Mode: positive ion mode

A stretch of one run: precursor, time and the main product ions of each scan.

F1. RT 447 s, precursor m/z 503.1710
LARGE (over 50%)	457.1282
MEDIUM (15 to 50%)	350.0872 / 375.0865 / 391.1157 / 392.1067 / 443.1437 / 458.1344 / 485.1554 / 503.1703
SMALL (up to 15%)	309.0623 / 374.0898 / 376.0667 / 376.1057 / 417.1009 / 441.1355 / 442.1340 / 444.1384 / 459.1301

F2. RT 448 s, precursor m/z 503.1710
LARGE (over 50%)	457.1267
MEDIUM (15 to 50%)	350.0866 / 375.0853 / 391.1158 / 443.1469 / 458.1315 / 485.1587 / 503.1683
SMALL (up to 15%)	374.0893 / 376.0655 / 376.0950 / 392.1076 / 417.1042 / 440.1400 / 441.1296 / 442.1386 / 459.1286 / 461.1548

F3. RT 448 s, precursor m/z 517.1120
LARGE (over 50%)	430.0777
MEDIUM (15 to 50%)	86.0992 / 192.1441 / 431.0837 / 432.0739 / 455.1076
SMALL (up to 15%)	84.0463 / 95.0888 / 121.0940 / 149.1223 / 192.1708 / 193.1472 / 197.1942 / 199.1864 / 201.1318 / 236.1296 / 346.0700 / 351.2185

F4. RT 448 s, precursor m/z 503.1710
LARGE (over 50%)	457.1284
MEDIUM (15 to 50%)	350.0894 / 374.0899 / 375.0853 / 376.0816 / 391.1176 / 392.1045 / 443.1481 / 458.1320 / 485.1610 / 503.1690
SMALL (up to 15%)	95.0505 / 377.0802 / 417.0992 / 443.1043 / 444.1399 / 445.1320 / 459.1286

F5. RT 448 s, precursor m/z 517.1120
LARGE (over 50%)	430.0779
MEDIUM (15 to 50%)	192.1411 / 431.0799
SMALL (up to 15%)	84.0477 / 86.0998 / 121.0969 / 135.1091 / 150.1332 / 174.1309 / 199.1868 / 201.1277 / 336.2066 / 351.2200 / 352.2080 / 386.0847 / 432.0693 / 455.1071 / 517.1094

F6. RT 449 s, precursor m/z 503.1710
LARGE (over 50%)	457.1276
MEDIUM (15 to 50%)	350.0892 / 375.0853 / 376.0980 / 391.1158 / 392.1051 / 417.0992 / 443.1453 / 458.1318 / 459.1368 / 485.1618 / 503.1698
SMALL (up to 15%)	374.0858 / 376.0684 / 393.1087 / 440.1323 / 441.1314 / 445.1234

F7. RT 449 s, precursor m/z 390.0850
LARGE (over 50%)	220.9881 / 292.9802
MEDIUM (15 to 50%)	141.9811 / 168.9695 / 169.9772 / 250.9485 / 251.9525 / 252.9600 / 293.9847 / 305.9894 / 320.0032 / 334.0211
SMALL (up to 15%)	98.0106 / 232.0068 / 247.9998 / 291.9715 / 294.9761 / 348.0345

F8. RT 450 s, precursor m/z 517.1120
LARGE (over 50%)	430.0781
MEDIUM (15 to 50%)	84.0480 / 86.1002 / 192.1452 / 199.1866 / 201.1288 / 431.0820 / 432.0720
SMALL (up to 15%)	95.0879 / 102.0586 / 133.1079 / 154.1659 / 155.1486 / 183.1187 / 223.1720 / 346.0651 / 352.2077 / 455.1091

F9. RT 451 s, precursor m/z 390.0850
LARGE (over 50%)	220.9882 / 252.9588 / 292.9824 / 305.9899
MEDIUM (15 to 50%)	141.9820 / 168.9694 / 169.9773 / 232.0035 / 251.9534 / 291.9722 / 293.9843 / 294.9779 / 307.9893 / 320.0071 / 334.0195
SMALL (up to 15%)	98.0120 / 208.9872 / 250.9445

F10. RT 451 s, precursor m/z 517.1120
LARGE (over 50%)	86.1001 / 430.0780
MEDIUM (15 to 50%)	84.0492 / 199.1855 / 431.0784 / 455.1086
SMALL (up to 15%)	102.0582 / 121.1028 / 155.1471 / 183.1144 / 185.1690 / 192.1449 / 201.1296 / 215.1056 / 223.1740 / 227.1806 / 346.0722 / 432.0759

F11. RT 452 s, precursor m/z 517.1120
LARGE (over 50%)	86.1007 / 430.0770
MEDIUM (15 to 50%)	84.0472 / 185.1695 / 192.1428 / 199.1870 / 201.1285 / 455.1159
SMALL (up to 15%)	95.0888 / 102.0574 / 155.1476 / 169.1060 / 223.1738 / 227.1859 / 352.2248 / 386.0856 / 431.0814 / 432.0673

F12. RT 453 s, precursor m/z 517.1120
LARGE (over 50%)	86.1003 / 430.0756
MEDIUM (15 to 50%)	84.0486 / 192.1430 / 199.1848 / 201.1311 / 223.1774 / 431.0808 / 455.1036
SMALL (up to 15%)	72.0833 / 95.0899 / 154.1636 / 156.1070 / 185.1689 / 346.0717 / 352.2226 / 422.0224 / 432.0757

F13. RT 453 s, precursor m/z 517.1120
LARGE (over 50%)	86.0998 / 430.0776
MEDIUM (15 to 50%)	84.0488 / 199.1856 / 201.1295 / 431.0782
SMALL (up to 15%)	72.0842 / 102.0587 / 132.1081 / 155.1475 / 185.1699 / 192.1429 / 215.1462 / 227.1833 / 229.1212 / 346.0646 / 352.2176 / 455.1095

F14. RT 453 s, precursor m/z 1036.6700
LARGE (over 50%)	352.2191 / 465.3040
MEDIUM (15 to 50%)	86.0997 / 227.1817 / 328.1931 / 441.2791 / 466.3080 / 578.3902
SMALL (up to 15%)	185.1694 / 199.1872 / 201.1282 / 213.1599 / 245.1884 / 353.2198 / 437.3095 / 442.2868 / 579.3942 / 685.4623

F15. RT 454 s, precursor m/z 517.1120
LARGE (over 50%)	86.0998 / 430.0782
MEDIUM (15 to 50%)	102.0590 / 192.1419 / 199.1844 / 201.1310 / 431.0794 / 455.1068
SMALL (up to 15%)	84.0477 / 121.0977 / 130.0688 / 132.1060 / 187.1141 / 215.1116 / 215.1491 / 267.2509 / 324.2242 / 432.0757

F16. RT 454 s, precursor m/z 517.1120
LARGE (over 50%)	86.1005 / 430.0772
MEDIUM (15 to 50%)	84.0480 / 192.1471 / 199.1867 / 201.1309 / 431.0804
SMALL (up to 15%)	87.1043 / 102.0603 / 121.0987 / 132.1043 / 187.1105 / 195.1720 / 223.1744 / 227.1871 / 346.0650 / 433.0718 / 455.1018

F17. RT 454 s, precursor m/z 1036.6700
LARGE (over 50%)	352.2201 / 465.3037
MEDIUM (15 to 50%)	86.1000 / 199.1855 / 227.1817 / 328.1931 / 437.3069 / 441.2793 / 466.3050 / 578.3946
SMALL (up to 15%)	185.1702 / 201.1270 / 229.1225 / 245.1906 / 342.2106 / 353.2246 / 677.4615 / 685.4538

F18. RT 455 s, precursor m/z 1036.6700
LARGE (over 50%)	465.3044
MEDIUM (15 to 50%)	86.1000 / 227.1809 / 328.1935 / 352.2189 / 437.3096 / 441.2794 / 466.3080 / 578.3931
SMALL (up to 15%)	199.1858 / 201.1300 / 223.1757 / 229.1239 / 342.2064 / 353.2216 / 360.2175 / 579.3936 / 685.4608

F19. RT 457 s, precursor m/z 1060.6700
LARGE (over 50%)	1060.6696
SMALL (up to 15%)	391.2762 / 463.2601 / 481.2729 / 594.3558 / 705.4234 / 707.4384 / 723.4344 / 728.5074 / 800.4900 / 801.4891 / 816.4781 / 818.4924 / 931.5883 / 947.5806 / 948.5846 / 1042.6643 / 1043.6628

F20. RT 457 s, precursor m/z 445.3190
LARGE (over 50%)	91.0586 / 93.0740 / 95.0893 / 105.0728 / 107.0868 / 119.0897 / 133.1043 / 145.1060
MEDIUM (15 to 50%)	131.0889 / 143.0896 / 155.0894 / 159.1207 / 169.1063 / 181.1072 / 183.1219 / 185.1372 / 195.1197 / 197.1380

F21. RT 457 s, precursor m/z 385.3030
LARGE (over 50%)	385.3035
MEDIUM (15 to 50%)	84.0488 / 140.0217 / 211.1217 / 280.1891
SMALL (up to 15%)	91.0613 / 95.0910 / 111.0218 / 128.0243 / 130.0558 / 130.0760 / 148.0644 / 224.9436 / 228.1441 / 282.1710 / 287.8550 / 306.0245 / 339.4118

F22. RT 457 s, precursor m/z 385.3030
LARGE (over 50%)	385.3022
MEDIUM (15 to 50%)	140.0164
SMALL (up to 15%)	84.0480 / 95.0910 / 102.0595 / 105.0737 / 120.0917 / 122.1030 / 148.0705 / 149.0580 / 168.0511 / 192.1431 / 228.2370 / 233.1435 / 265.1877 / 273.1420 / 280.1765 / 340.3155

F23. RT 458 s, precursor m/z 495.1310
LARGE (over 50%)	390.0829
MEDIUM (15 to 50%)	292.9806 / 305.9887 / 334.0210 / 391.0851
SMALL (up to 15%)	251.9531 / 252.9606 / 291.9744 / 293.9853 / 320.0031 / 348.0356 / 392.0803

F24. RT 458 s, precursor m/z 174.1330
LARGE (over 50%)	158.1006
MEDIUM (15 to 50%)	142.0681 / 143.0776 / 144.0865 / 145.0912 / 159.0899 / 159.1080
SMALL (up to 15%)	81.0725 / 103.0600 / 105.0719 / 117.0616 / 128.0667 / 130.0623 / 146.1017 / 157.0860 / 160.0904 / 160.0986 / 160.1070

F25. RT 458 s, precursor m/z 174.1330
LARGE (over 50%)	144.0845 / 158.1010 / 159.1042
MEDIUM (15 to 50%)	91.0580 / 131.0799 / 142.0703 / 145.0760 / 157.0967 / 160.1350 / 172.1232
SMALL (up to 15%)	105.0721 / 115.0607 / 120.0882 / 129.0729 / 132.0842 / 146.0965 / 156.0882 / 160.1089

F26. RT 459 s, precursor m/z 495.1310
LARGE (over 50%)	390.0841
MEDIUM (15 to 50%)	292.9821 / 305.9886 / 391.0860
SMALL (up to 15%)	252.9615 / 291.9718 / 293.9856 / 320.0040 / 334.0216 / 348.0344 / 392.0842

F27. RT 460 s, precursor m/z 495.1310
LARGE (over 50%)	390.0836
MEDIUM (15 to 50%)	292.9811 / 305.9897 / 391.0865
SMALL (up to 15%)	252.9609 / 291.9732 / 293.9857 / 306.9924 / 320.0056 / 334.0197 / 348.0378 / 392.0803

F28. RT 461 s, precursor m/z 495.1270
LARGE (over 50%)	390.0838
MEDIUM (15 to 50%)	292.9814 / 305.9909 / 391.0893
SMALL (up to 15%)	252.9602 / 291.9713 / 293.9879 / 294.9784 / 306.9923 / 320.0046 / 334.0204 / 348.0370 / 392.0835

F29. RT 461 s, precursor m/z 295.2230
LARGE (over 50%)	159.1045
MEDIUM (15 to 50%)	91.0574 / 105.0720 / 109.0887 / 124.1151 / 130.0602 / 145.0966 / 146.1042 / 161.1252 / 166.8114 / 169.0983 / 177.0234 / 181.1093 / 184.9473 / 189.1474 / 221.1371 / 265.1743 / 268.1307

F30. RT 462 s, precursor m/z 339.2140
LARGE (over 50%)	159.1087 / 174.1319
MEDIUM (15 to 50%)	91.0581 / 105.0735 / 144.0856 / 146.1007 / 158.0997 / 175.1304
SMALL (up to 15%)	103.0580 / 120.0844 / 122.0998 / 129.0737 / 142.0813 / 145.0904 / 160.1118 / 161.1187 / 172.1172 / 176.1470

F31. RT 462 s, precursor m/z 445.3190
LARGE (over 50%)	91.0583 / 93.0734 / 105.0725 / 119.0880 / 131.0890 / 145.1059 / 155.0889
MEDIUM (15 to 50%)	95.0891 / 117.0730 / 129.0738 / 133.1064 / 143.0895 / 157.1061 / 159.1208 / 171.1222 / 183.1207 / 185.1370 / 195.1228

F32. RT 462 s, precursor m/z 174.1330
LARGE (over 50%)	158.1013
MEDIUM (15 to 50%)	91.0586 / 131.0762 / 143.0804 / 144.0819 / 146.0986 / 159.1001
SMALL (up to 15%)	66.0527 / 79.0567 / 88.0289 / 93.0623 / 115.0591 / 116.0560 / 120.0859 / 130.0660 / 141.0696 / 145.0788 / 160.1095

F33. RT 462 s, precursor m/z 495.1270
LARGE (over 50%)	390.0840
MEDIUM (15 to 50%)	292.9827 / 305.9883 / 391.0862
SMALL (up to 15%)	251.9571 / 252.9603 / 291.9705 / 293.9821 / 320.0075 / 334.0205 / 348.0343 / 392.0822

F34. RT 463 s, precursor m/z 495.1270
LARGE (over 50%)	390.0843
MEDIUM (15 to 50%)	292.9829 / 305.9892 / 391.0876
SMALL (up to 15%)	252.9636 / 291.9734 / 293.9866 / 320.0048 / 334.0195 / 348.0364 / 392.0809

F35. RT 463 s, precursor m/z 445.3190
LARGE (over 50%)	91.0580 / 93.0732 / 105.0742 / 119.0871 / 131.0883 / 143.0895 / 145.1066 / 183.1200
MEDIUM (15 to 50%)	95.0898 / 107.0884 / 133.1053 / 155.0912 / 157.1061 / 171.1218 / 195.1239 / 197.1394 / 199.1525 / 223.1534

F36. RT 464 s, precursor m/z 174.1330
LARGE (over 50%)	158.0988
MEDIUM (15 to 50%)	77.0404 / 144.0864
SMALL (up to 15%)	115.0547 / 115.0608 / 115.0670 / 117.0598 / 134.1013 / 142.0711 / 143.0756 / 146.1003 / 147.1031 / 156.0831 / 157.0499 / 159.0955 / 159.1119 / 160.1052 / 161.1201

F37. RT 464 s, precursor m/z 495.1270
LARGE (over 50%)	390.0833
MEDIUM (15 to 50%)	292.9807 / 305.9883 / 391.0870
SMALL (up to 15%)	251.9552 / 252.9624 / 291.9716 / 293.9862 / 306.9913 / 320.0052 / 334.0204 / 336.0147 / 348.0367 / 392.0835

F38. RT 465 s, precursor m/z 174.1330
LARGE (over 50%)	158.1022
MEDIUM (15 to 50%)	91.0565 / 130.0704 / 133.0827 / 143.0762 / 144.0849 / 145.0877 / 146.0960 / 159.1018
SMALL (up to 15%)	115.0594 / 117.0598 / 117.0731 / 121.0957 / 131.0733 / 132.0865 / 151.0636 / 156.0840 / 157.0894

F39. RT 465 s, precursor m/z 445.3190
LARGE (over 50%)	91.0586 / 93.0730 / 105.0738 / 119.0889 / 145.1050 / 155.0910 / 183.1195
MEDIUM (15 to 50%)	95.0879 / 107.0894 / 117.0742 / 121.1046 / 131.0897 / 133.1039 / 143.0899 / 157.1050 / 169.1045 / 171.1198 / 195.1220

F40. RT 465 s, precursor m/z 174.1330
LARGE (over 50%)	158.0999
MEDIUM (15 to 50%)	91.0602 / 116.0585 / 130.0699 / 131.0765 / 144.0762 / 144.0855 / 146.0998 / 152.0690
SMALL (up to 15%)	78.9894 / 117.0653 / 128.0582 / 143.0751 / 144.0925 / 145.0930 / 148.0852 / 156.0903 / 159.1073

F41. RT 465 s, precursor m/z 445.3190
LARGE (over 50%)	91.0578 / 93.0730 / 105.0735 / 119.0905 / 131.0891 / 143.0894 / 145.1053 / 155.0888 / 171.1207 / 183.1223
MEDIUM (15 to 50%)	81.0732 / 95.0900 / 107.0885 / 133.1054 / 157.1055 / 159.1236 / 169.1043 / 197.1376

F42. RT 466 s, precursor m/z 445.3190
LARGE (over 50%)	91.0580 / 93.0749 / 105.0731 / 119.0884 / 131.0906 / 143.0895 / 145.1057 / 159.1211
MEDIUM (15 to 50%)	95.0869 / 107.0904 / 157.1057 / 169.1056 / 171.1223 / 181.1083 / 183.1213 / 197.1393 / 209.1414 / 403.1187

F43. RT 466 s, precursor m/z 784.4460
LARGE (over 50%)	148.1160 / 190.1273
MEDIUM (15 to 50%)	84.0490 / 102.0600 / 115.0909 / 136.0788 / 226.1236 / 249.1651
SMALL (up to 15%)	70.0662 / 86.1000 / 119.0525 / 191.1283 / 193.1396 / 203.1040 / 217.1386 / 218.1196 / 603.3088 / 635.2808

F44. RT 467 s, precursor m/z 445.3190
LARGE (over 50%)	91.0577 / 93.0720 / 105.0740 / 131.0899 / 143.0895 / 145.1055
MEDIUM (15 to 50%)	107.0884 / 119.0902 / 129.0740 / 147.1218 / 155.0886 / 157.1055 / 159.1227 / 169.1060 / 171.1222 / 183.1207 / 195.1218 / 197.1357

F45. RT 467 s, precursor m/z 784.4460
LARGE (over 50%)	148.1165 / 190.1258
MEDIUM (15 to 50%)	70.0682 / 102.0576 / 115.0913 / 136.0795 / 176.1115 / 193.1371 / 226.1221
SMALL (up to 15%)	84.0491 / 86.0976 / 191.1305 / 198.1283 / 249.1655 / 304.1788 / 346.2007 / 620.3190 / 621.3320

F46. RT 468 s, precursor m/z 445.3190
LARGE (over 50%)	105.0741 / 145.1037
MEDIUM (15 to 50%)	91.0576 / 93.0729 / 95.0883 / 119.0892 / 131.0893 / 133.1048 / 143.0903 / 157.1058 / 159.1200 / 171.1221 / 183.1219 / 185.1339 / 195.1224 / 197.1363 / 209.1352 / 223.1463

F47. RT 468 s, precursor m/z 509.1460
LARGE (over 50%)	390.0838
MEDIUM (15 to 50%)	292.9802 / 305.9890 / 391.0873
SMALL (up to 15%)	291.9738 / 293.9855 / 294.9822 / 334.0219 / 348.0355 / 392.0830 / 445.1260

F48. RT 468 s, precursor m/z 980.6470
LARGE (over 50%)	86.1000 / 227.1800 / 296.1929 / 427.2905 / 441.2802
MEDIUM (15 to 50%)	199.1875 / 201.1284 / 228.1795 / 229.1226 / 245.1935 / 297.1915 / 313.1480 / 314.2050 / 328.1917 / 342.2121 / 395.2682 / 409.2770 / 685.4669

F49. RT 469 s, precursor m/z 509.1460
LARGE (over 50%)	390.0826
MEDIUM (15 to 50%)	305.9884 / 391.0862
SMALL (up to 15%)	291.9720 / 292.9793 / 293.9832 / 320.0040 / 334.0165 / 348.0371 / 392.0826

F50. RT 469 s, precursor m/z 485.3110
LARGE (over 50%)	91.0591 / 133.1029
MEDIUM (15 to 50%)	105.0692 / 141.0736 / 150.0462 / 171.9927 / 298.1771 / 395.1217 / 411.1910
SMALL (up to 15%)	95.0842 / 129.0759 / 142.0781 / 177.9150 / 228.9776 / 230.1337 / 247.1492 / 350.0732 / 399.9978

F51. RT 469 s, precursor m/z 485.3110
LARGE (over 50%)	91.0551 / 133.1048
MEDIUM (15 to 50%)	105.0722 / 115.0548 / 134.1080 / 157.1064 / 159.1186 / 209.1373 / 376.0671
SMALL (up to 15%)	84.0483 / 152.0970 / 171.9945 / 173.1417 / 278.1527 / 404.1272 / 415.1342 / 433.1155 / 467.1348

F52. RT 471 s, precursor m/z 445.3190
LARGE (over 50%)	91.0578 / 93.0737 / 105.0736 / 119.0894 / 131.0891 / 133.1033 / 143.0899 / 145.1051 / 157.1051 / 183.1210
MEDIUM (15 to 50%)	95.0896 / 107.0885 / 159.1220 / 169.1039 / 181.1058 / 185.1364 / 195.1210 / 197.1391

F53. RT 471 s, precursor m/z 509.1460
LARGE (over 50%)	390.0835
MEDIUM (15 to 50%)	292.9810 / 305.9896 / 391.0871
SMALL (up to 15%)	291.9739 / 293.9856 / 320.0045 / 334.0232 / 348.0374 / 392.0824 / 445.1256

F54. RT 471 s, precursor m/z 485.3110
LARGE (over 50%)	91.0577 / 133.1042 / 252.1751 / 426.0855
MEDIUM (15 to 50%)	124.0065 / 141.9778 / 154.1449 / 188.1039 / 196.1376 / 205.0304 / 207.0978 / 237.9022 / 252.9570 / 265.9860 / 311.0458 / 368.1278 / 378.0681 / 390.0992

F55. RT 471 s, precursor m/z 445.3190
LARGE (over 50%)	93.0735 / 105.0734 / 145.1065
MEDIUM (15 to 50%)	91.0567 / 95.0897 / 107.0893 / 119.0895 / 131.0878 / 133.1046 / 143.0883 / 155.0905 / 157.1050 / 159.1201 / 169.1071 / 183.1211 / 185.1349 / 197.1401 / 199.1514

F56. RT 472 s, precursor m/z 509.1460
LARGE (over 50%)	390.0827
MEDIUM (15 to 50%)	292.9801 / 305.9879 / 391.0852
SMALL (up to 15%)	252.9601 / 291.9737 / 293.9841 / 306.9915 / 320.0049 / 334.0204 / 348.0345 / 392.0793 / 445.1254

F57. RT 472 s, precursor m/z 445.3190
LARGE (over 50%)	91.0570 / 93.0736 / 105.0728 / 117.0733 / 119.0905 / 131.0905 / 133.1060 / 143.0904 / 145.1052 / 155.0886 / 159.1225 / 183.1229 / 185.1402
MEDIUM (15 to 50%)	81.0728 / 129.0747 / 169.1072 / 171.1220 / 197.1379

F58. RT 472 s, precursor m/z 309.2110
LARGE (over 50%)	209.8790
MEDIUM (15 to 50%)	227.8915
SMALL (up to 15%)	91.0558 / 129.0764 / 145.1064 / 210.8834 / 211.8831 / 228.9011 / 238.1479 / 245.9033 / 250.9107 / 252.9531

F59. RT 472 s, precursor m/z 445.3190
LARGE (over 50%)	91.0573 / 93.0738 / 95.0881 / 105.0731 / 119.0889 / 131.0899 / 143.0871 / 145.1059 / 157.1082 / 183.1234
MEDIUM (15 to 50%)	107.0895 / 129.0734 / 133.1057 / 159.1210 / 169.1056 / 185.1368 / 195.1210 / 199.1546

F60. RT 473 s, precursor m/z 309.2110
LARGE (over 50%)	209.8797
MEDIUM (15 to 50%)	210.8804 / 227.8891
SMALL (up to 15%)	145.1022 / 156.0885 / 192.8738 / 192.8859 / 208.0023 / 211.8772 / 250.9065

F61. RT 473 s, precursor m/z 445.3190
LARGE (over 50%)	91.0577 / 105.0731 / 131.0896 / 133.1041 / 145.1044
MEDIUM (15 to 50%)	93.0747 / 117.0749 / 119.0883 / 143.0907 / 157.1058 / 169.1061 / 171.1226 / 181.1052 / 183.1217 / 185.1374 / 195.1226 / 197.1350 / 209.1390

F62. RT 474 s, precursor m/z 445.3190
LARGE (over 50%)	91.0585 / 93.0725 / 105.0730 / 119.0883 / 131.0892 / 143.0880 / 145.1059
MEDIUM (15 to 50%)	79.0581 / 95.0882 / 107.0888 / 117.0739 / 133.1044 / 155.0896 / 159.1214 / 171.1204 / 185.1373 / 195.1229 / 197.1374

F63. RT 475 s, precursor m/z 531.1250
LARGE (over 50%)	430.0756
MEDIUM (15 to 50%)	431.0793 / 432.0839 / 469.1275 / 470.1285
SMALL (up to 15%)	314.8061 / 346.0647 / 376.0675 / 433.0661 / 444.1320 / 471.1339 / 487.0976 / 487.2560

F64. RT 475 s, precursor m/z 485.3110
LARGE (over 50%)	133.1066
MEDIUM (15 to 50%)	91.0576 / 105.0747 / 426.0738
SMALL (up to 15%)	92.0595 / 119.0919 / 134.1110 / 145.0664 / 147.1095 / 196.1061 / 235.1211 / 240.2508 / 305.9893 / 313.9328 / 368.0935 / 368.1141 / 390.0801 / 416.8232

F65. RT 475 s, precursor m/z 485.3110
LARGE (over 50%)	91.0575 / 133.1067
MEDIUM (15 to 50%)	105.0770
SMALL (up to 15%)	77.0371 / 115.0602 / 118.0712 / 134.1079 / 146.1050 / 147.0847 / 158.1035 / 202.1458 / 310.1047 / 349.8204 / 376.0631 / 390.0952 / 402.9963 / 426.0833 / 470.0678

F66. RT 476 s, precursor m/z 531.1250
LARGE (over 50%)	430.0775 / 469.1270
MEDIUM (15 to 50%)	431.0803 / 470.1264
SMALL (up to 15%)	91.0583 / 124.0785 / 133.1037 / 155.0810 / 271.9149 / 292.9837 / 432.0803 / 471.1184 / 486.7797

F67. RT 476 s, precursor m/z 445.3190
LARGE (over 50%)	91.0573 / 105.0734 / 131.0890 / 143.0894 / 145.1040 / 169.1052
MEDIUM (15 to 50%)	93.0720 / 95.0876 / 107.0903 / 117.0738 / 119.0892 / 133.1046 / 155.0905 / 159.1189 / 171.1217 / 183.1207 / 185.1370 / 195.1242

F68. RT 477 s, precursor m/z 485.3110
LARGE (over 50%)	133.1061
MEDIUM (15 to 50%)	91.0585 / 105.0744
SMALL (up to 15%)	92.0609 / 103.0582 / 105.1313 / 131.0910 / 134.1115 / 251.9658 / 293.1830 / 419.2356

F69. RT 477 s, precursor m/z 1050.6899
LARGE (over 50%)	366.2342 / 479.3199
MEDIUM (15 to 50%)	86.0990 / 199.1868 / 201.1272 / 227.1802 / 328.1926 / 338.2368 / 342.2091 / 367.2357 / 441.2791 / 592.4067 / 685.4597
SMALL (up to 15%)	229.1257 / 254.2162 / 395.2730 / 461.3063 / 480.3208

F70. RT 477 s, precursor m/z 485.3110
LARGE (over 50%)	91.0589 / 133.1047
MEDIUM (15 to 50%)	105.0747
SMALL (up to 15%)	65.0488 / 81.0724 / 95.0859 / 96.0847 / 103.0588 / 104.0654 / 106.0791 / 121.0906 / 131.0866 / 134.1052 / 147.0829 / 314.8005 / 384.2262 / 470.1159 / 485.3152

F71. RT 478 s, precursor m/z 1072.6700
LARGE (over 50%)	1072.6703
SMALL (up to 15%)	391.2763 / 463.2677 / 481.2696 / 594.3608 / 685.4574 / 707.4401 / 708.4504 / 756.4995 / 757.5033 / 828.4855 / 829.4856 / 830.5007 / 846.4936 / 847.5055 / 959.5829 / 960.5881 / 1000.6895

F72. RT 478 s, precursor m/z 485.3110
LARGE (over 50%)	133.1053
MEDIUM (15 to 50%)	91.0589 / 105.0743 / 134.1074 / 147.0858
SMALL (up to 15%)	77.0403 / 192.1419 / 287.0595 / 301.1949 / 305.9913

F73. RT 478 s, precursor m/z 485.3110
LARGE (over 50%)	133.1064
MEDIUM (15 to 50%)	91.0584 / 105.0728 / 192.1455
SMALL (up to 15%)	92.0650 / 103.0570 / 104.0641 / 117.0746 / 131.1190 / 134.1060 / 140.0246 / 149.0995 / 169.1105 / 200.9142 / 251.9507 / 381.1346 / 390.0901 / 485.3118

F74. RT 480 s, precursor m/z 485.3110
LARGE (over 50%)	133.1059
MEDIUM (15 to 50%)	105.0745 / 134.1072 / 192.1486
SMALL (up to 15%)	91.0593 / 92.0588 / 107.0833 / 111.0822 / 119.0850 / 143.0994 / 147.0872 / 149.1005 / 192.0848 / 196.1265 / 327.1970 / 376.0702 / 400.0027
